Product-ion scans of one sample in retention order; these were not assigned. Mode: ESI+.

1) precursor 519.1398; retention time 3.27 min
281.0512 | 19.1; 283.0316 | 6.1; 299.0618 | 100.0; 415.0390 | 20.0; 503.1075 | 62.8

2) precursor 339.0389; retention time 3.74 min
125.8723 | 3.1; 127.1158 | 3.5; 217.2590 | 3.2; 317.7843 | 2.9; 323.0066 | 16.8; 339.0385 | 100.0

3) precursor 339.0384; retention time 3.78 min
132.9226 | 3.6; 153.1322 | 3.0; 168.8334 | 3.0; 243.1823 | 2.9; 251.7711 | 2.9; 323.0073 | 16.1; 339.0382 | 100.0

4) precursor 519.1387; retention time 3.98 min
239.0959 | 4.0; 281.0500 | 18.5; 283.0294 | 5.6; 299.0616 | 100.0; 359.0284 | 5.9; 415.0374 | 12.8; 503.1073 | 55.5

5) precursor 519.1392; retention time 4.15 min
281.0509 | 16.1; 299.0617 | 100.0; 359.0282 | 7.4; 415.0372 | 17.0; 503.1075 | 60.4

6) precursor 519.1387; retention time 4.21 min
281.0492 | 15.2; 299.0616 | 100.0; 359.0289 | 7.8; 415.0362 | 17.1; 503.0121 | 4.3; 503.1066 | 64.0

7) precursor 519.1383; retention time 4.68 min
281.0504 | 19.0; 299.0614 | 100.0; 359.0286 | 4.8; 415.0380 | 16.9; 503.1074 | 62.6

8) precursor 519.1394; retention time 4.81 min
281.0503 | 15.7; 283.0326 | 6.3; 299.0615 | 100.0; 359.0297 | 5.6; 415.0371 | 17.8; 503.1065 | 62.3

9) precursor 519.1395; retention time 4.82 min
281.0502 | 16.7; 299.0619 | 100.0; 359.0299 | 10.1; 415.0378 | 12.8; 503.1074 | 65.6

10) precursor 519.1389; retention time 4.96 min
281.0504 | 14.6; 299.0616 | 100.0; 359.0288 | 9.6; 415.0371 | 11.4; 503.1075 | 49.6

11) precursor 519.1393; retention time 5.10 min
281.0510 | 18.7; 299.0617 | 100.0; 359.0270 | 5.3; 415.0372 | 14.0; 503.1088 | 61.3

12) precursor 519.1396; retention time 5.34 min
239.0932 | 4.9; 281.0510 | 15.4; 283.0304 | 4.4; 299.0620 | 100.0; 359.0285 | 5.2; 415.0367 | 15.8; 503.1082 | 59.9

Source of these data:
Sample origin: Cyanobacteria
Instrument: LTQ Orbitrap Elite
Preparation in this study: LTQ Orbitrap Elite, high-resolution Orbitrap readout; targeted and DDA MS2 and MS3 with HCD and CID fragmentation.
Method: DDA MS3
Run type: standard
Material: toronamide
Dataset: Toronamide high-resolution MS2 and MS3
Keywords: Toronamide, MS3, Fragmentation Trees
